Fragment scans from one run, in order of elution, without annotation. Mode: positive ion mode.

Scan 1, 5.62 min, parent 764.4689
peak_list = [(184.075, 100), (764.468, 84), (682.635, 45), (222.081, 29), (223.061, 28)]

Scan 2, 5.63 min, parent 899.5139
peak_list = [(899.502, 100), (453.334, 20), (139.916, 10), (298.994, 8), (717.537, 5)]

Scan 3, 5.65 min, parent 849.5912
peak_list = [(355.070, 100), (371.100, 92), (429.088, 59), (281.049, 40), (445.120, 25), (341.019, 22), (297.084, 13), (503.108, 11), (223.062, 9), (267.000, 8), (221.083, 7), (149.043, 5), (184.072, 4), (207.029, 3), (415.030, 3), (831.572, 3), (354.998, 3), (577.127, 2)]

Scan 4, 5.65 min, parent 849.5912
peak_list = [(371.101, 100), (355.070, 85), (445.119, 63), (429.087, 33), (815.212, 24), (281.051, 20), (503.106, 17), (519.135, 17), (223.063, 16), (341.018, 16), (297.084, 11), (149.044, 9), (577.124, 7), (389.112, 4), (167.055, 4), (339.032, 3), (73.046, 3), (147.066, 3)]

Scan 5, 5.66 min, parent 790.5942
peak_list = [(790.583, 100), (184.071, 40), (565.049, 21), (577.054, 13), (649.517, 11)]

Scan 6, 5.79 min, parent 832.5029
peak_list = [(832.502, 100), (184.070, 58), (200.136, 16), (789.442, 11), (647.545, 11)]

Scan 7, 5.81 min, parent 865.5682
peak_list = [(184.072, 100), (807.440, 26), (162.958, 20), (125.000, 11), (680.559, 6), (184.792, 6), (357.065, 5), (152.070, 5), (281.049, 5), (266.992, 5), (683.428, 3), (807.562, 2)]

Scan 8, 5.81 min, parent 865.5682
peak_list = [(184.073, 100), (373.105, 31), (80.974, 30), (86.094, 29), (807.447, 23), (276.712, 18), (699.064, 14), (848.602, 10), (430.085, 10)]

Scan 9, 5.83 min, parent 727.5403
peak_list = [(184.071, 100), (651.147, 31), (225.184, 18), (709.525, 9)]

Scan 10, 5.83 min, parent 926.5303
peak_list = [(926.526, 100), (298.994, 25), (280.986, 17), (837.544, 10), (339.296, 4)]

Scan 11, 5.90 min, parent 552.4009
peak_list = [(313.181, 100), (313.527, 3)]

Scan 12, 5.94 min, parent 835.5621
peak_list = [(651.534, 100), (695.499, 35), (791.449, 11), (233.150, 10), (826.544, 7), (119.086, 5), (816.541, 5), (754.520, 5), (367.264, 5), (370.338, 5), (207.999, 4), (652.331, 3)]

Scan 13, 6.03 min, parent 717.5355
peak_list = [(184.073, 100), (137.130, 13), (518.483, 7), (603.540, 4)]

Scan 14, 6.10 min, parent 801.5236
peak_list = [(743.460, 100), (619.468, 69), (86.097, 20), (524.316, 9), (597.488, 8), (146.982, 6), (546.295, 5), (742.491, 2), (744.458, 2), (175.148, 1)]

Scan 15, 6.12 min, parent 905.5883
peak_list = [(184.072, 100), (250.044, 21), (166.060, 8), (846.524, 4)]

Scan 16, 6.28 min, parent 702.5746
peak_list = [(184.072, 100), (684.572, 13), (561.495, 9)]

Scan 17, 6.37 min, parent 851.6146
peak_list = [(184.071, 100), (851.623, 63)]

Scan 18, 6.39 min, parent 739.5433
peak_list = [(599.504, 100), (313.275, 20), (454.288, 5)]

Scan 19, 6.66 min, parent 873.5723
peak_list = [(815.498, 100), (767.526, 68), (756.562, 54), (819.680, 22), (814.494, 18)]

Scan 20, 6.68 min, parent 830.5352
peak_list = [(184.072, 100), (771.473, 16), (537.257, 16), (631.561, 15), (146.979, 12), (520.343, 12), (342.022, 10), (503.109, 10), (787.521, 10), (164.011, 9), (625.526, 8)]

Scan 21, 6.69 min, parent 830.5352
peak_list = [(647.483, 100), (184.074, 84), (689.539, 36), (385.280, 25), (639.499, 20)]

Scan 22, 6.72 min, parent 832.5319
peak_list = [(184.072, 100), (832.521, 55), (179.981, 16), (774.588, 11), (207.999, 11), (283.244, 9), (691.502, 5), (649.518, 5)]

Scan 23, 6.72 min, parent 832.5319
peak_list = [(832.520, 100), (184.072, 77), (774.597, 26), (716.486, 16), (412.356, 11), (648.505, 5)]

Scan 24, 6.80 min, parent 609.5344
peak_list = [(337.273, 100), (313.273, 89), (575.503, 74), (339.288, 13), (311.257, 10), (263.237, 8), (593.512, 5), (133.098, 5), (245.224, 3), (159.117, 3), (137.096, 2), (121.099, 2), (137.132, 1), (85.100, 1), (283.243, 1), (67.053, 1)]

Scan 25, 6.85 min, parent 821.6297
peak_list = [(184.070, 100), (680.571, 91), (681.575, 83), (151.111, 46), (490.058, 43), (469.373, 30), (330.271, 24), (762.582, 22), (639.589, 20), (763.469, 17), (288.179, 16), (659.603, 15)]

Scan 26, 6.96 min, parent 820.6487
peak_list = [(820.659, 100), (184.073, 51), (640.612, 38), (656.611, 36), (680.564, 33), (510.353, 22), (658.621, 20), (803.155, 14), (430.085, 13), (607.560, 12), (778.532, 5)]

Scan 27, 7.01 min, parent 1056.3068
peak_list = [(371.103, 100), (1056.311, 99), (445.117, 66), (355.069, 44), (281.047, 31), (297.081, 30), (372.098, 29), (711.489, 25), (341.016, 22), (282.052, 14), (941.777, 11), (283.053, 11), (910.693, 5), (429.091, 5)]

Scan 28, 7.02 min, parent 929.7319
peak_list = [(610.455, 100), (86.098, 90), (109.099, 71), (912.741, 68), (595.466, 63), (597.487, 61), (611.453, 53), (590.482, 45), (658.515, 43), (520.440, 39), (912.671, 34), (894.708, 31), (569.453, 29), (895.675, 28), (614.486, 23), (633.451, 19), (599.508, 14)]

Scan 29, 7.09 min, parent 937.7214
peak_list = [(102.065, 100), (138.062, 94), (638.491, 75), (167.133, 53), (273.186, 53), (99.043, 37), (481.431, 37), (771.063, 35), (221.085, 33), (186.133, 32), (269.228, 31), (295.238, 26), (591.461, 26), (263.234, 26), (657.507, 25), (635.465, 24), (655.439, 21), (315.190, 19)]

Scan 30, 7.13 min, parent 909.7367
peak_list = [(357.070, 100), (430.089, 98), (432.087, 96), (147.063, 95), (431.092, 84), (221.083, 78), (503.102, 71), (281.050, 68), (356.068, 66), (222.088, 62), (372.125, 62), (355.067, 58), (433.080, 56), (636.527, 56), (547.472, 53), (359.073, 50), (342.015, 49), (283.047, 44)]

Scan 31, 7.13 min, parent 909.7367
peak_list = [(431.087, 100), (432.090, 89), (357.066, 58), (356.069, 57), (223.080, 42), (613.474, 39), (355.066, 33), (305.212, 32), (343.013, 32), (627.494, 30), (284.041, 29), (429.089, 29), (73.046, 25), (342.014, 24), (589.477, 22), (875.710, 20), (430.092, 18), (594.515, 18)]

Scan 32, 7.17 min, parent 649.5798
peak_list = [(631.621, 100), (367.313, 22), (339.289, 22), (265.269, 18), (649.579, 13), (264.269, 12), (177.128, 11), (213.182, 10), (632.619, 10), (613.607, 6), (253.264, 4)]

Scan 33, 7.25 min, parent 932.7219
peak_list = [(298.341, 100), (117.068, 84), (658.519, 83), (270.314, 74), (587.469, 55), (253.214, 52), (105.068, 48), (915.703, 44), (533.420, 44), (184.075, 39), (603.537, 39), (915.773, 29), (472.395, 29), (571.466, 29), (916.687, 28), (607.494, 23), (916.774, 17), (879.753, 11)]

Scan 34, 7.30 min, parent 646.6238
peak_list = [(133.085, 100), (74.015, 46), (421.919, 29), (199.132, 24)]

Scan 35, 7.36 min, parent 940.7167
peak_list = [(940.711, 100), (121.051, 61), (311.246, 35), (186.137, 33), (175.145, 29), (595.458, 23), (639.498, 22), (641.518, 22), (905.773, 17), (594.460, 15)]

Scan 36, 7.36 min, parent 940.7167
peak_list = [(287.243, 100), (905.751, 94), (573.484, 69), (621.481, 54), (904.754, 31), (649.500, 31), (923.698, 29)]

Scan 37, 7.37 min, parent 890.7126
peak_list = [(599.503, 100), (601.512, 55), (617.510, 48), (575.505, 45), (264.239, 43), (173.130, 37), (855.738, 34), (159.116, 25), (299.275, 23), (343.016, 19), (635.457, 19), (576.509, 19), (592.500, 16), (577.511, 15), (643.473, 14), (872.687, 13), (377.316, 11)]

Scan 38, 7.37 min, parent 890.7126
peak_list = [(890.699, 100), (855.740, 63), (137.133, 52), (575.502, 48), (157.100, 46), (355.072, 41), (577.465, 38), (873.687, 31), (431.086, 27), (592.499, 18), (856.743, 18), (573.481, 16), (817.960, 12), (599.501, 12), (873.743, 10), (548.677, 8), (565.066, 7)]

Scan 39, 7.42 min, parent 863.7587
peak_list = [(567.438, 100), (550.491, 91), (133.100, 77), (599.499, 55), (863.764, 52), (597.486, 49), (549.483, 48), (569.447, 47), (67.053, 46), (590.482, 46), (575.499, 43), (573.497, 41), (605.544, 37), (541.414, 30), (828.721, 27), (261.226, 26), (846.680, 23), (679.568, 23)]

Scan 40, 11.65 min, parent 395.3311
peak_list = [(379.302, 100), (239.150, 83), (133.084, 38), (151.093, 23), (71.090, 22), (195.121, 5)]

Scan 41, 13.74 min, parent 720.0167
peak_list = [(268.998, 100), (433.003, 43), (228.983, 33), (186.995, 22), (515.011, 15), (351.001, 10), (434.007, 10), (104.992, 9), (392.989, 8), (270.001, 4), (64.977, 4), (516.010, 4), (351.999, 4), (271.003, 3), (310.983, 3), (348.920, 2), (517.067, 2), (474.979, 2)]

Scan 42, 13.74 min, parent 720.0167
peak_list = [(268.998, 100), (515.008, 98), (433.005, 65), (556.995, 37), (597.010, 20), (392.990, 18), (516.009, 14), (186.992, 14), (598.018, 14), (679.015, 14), (474.991, 12), (270.002, 10), (351.002, 9), (637.556, 8), (680.011, 8), (638.997, 7), (104.991, 7), (228.984, 5)]

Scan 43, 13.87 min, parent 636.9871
peak_list = [(268.998, 100), (186.994, 44), (104.992, 29), (350.999, 13), (433.005, 8), (515.004, 5), (433.118, 1)]

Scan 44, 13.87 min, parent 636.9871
peak_list = [(433.002, 100), (268.998, 79), (515.005, 55), (186.997, 36), (351.003, 18), (111.114, 13), (472.986, 9), (269.080, 6), (399.191, 6), (484.990, 5), (597.007, 5)]

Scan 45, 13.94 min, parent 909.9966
peak_list = [(828.540, 100), (597.012, 38), (681.040, 21), (761.019, 20), (417.998, 20), (679.014, 18), (268.995, 13), (186.996, 12), (665.014, 10), (269.034, 6), (702.930, 5)]

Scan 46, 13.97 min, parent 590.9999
peak_list = [(344.984, 100), (394.181, 16), (104.990, 15), (246.952, 14), (269.002, 13), (228.984, 10), (433.001, 9), (426.999, 5)]

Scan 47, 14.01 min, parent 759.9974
peak_list = [(268.999, 100), (433.005, 56), (184.072, 16), (515.001, 12), (186.991, 8), (104.992, 8), (455.950, 6), (125.133, 5)]

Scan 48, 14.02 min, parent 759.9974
peak_list = [(515.010, 100), (433.003, 83), (597.010, 37), (114.064, 24), (269.996, 18), (246.955, 7), (679.311, 7), (284.973, 5), (448.980, 5), (515.091, 3)]

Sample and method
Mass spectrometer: 6560 Q-TOF LC/MS
Study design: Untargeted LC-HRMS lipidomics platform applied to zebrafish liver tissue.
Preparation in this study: Lipid extraction of zebrafish liver; LC-MS/MS on an Agilent 6560 ion mobility Q-TOF, MS2 acquisition of pooled QC samples.
Run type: pooled QC
Title: Lipidomics of zebrafish liver tissues
Keywords: lipidomics
Repository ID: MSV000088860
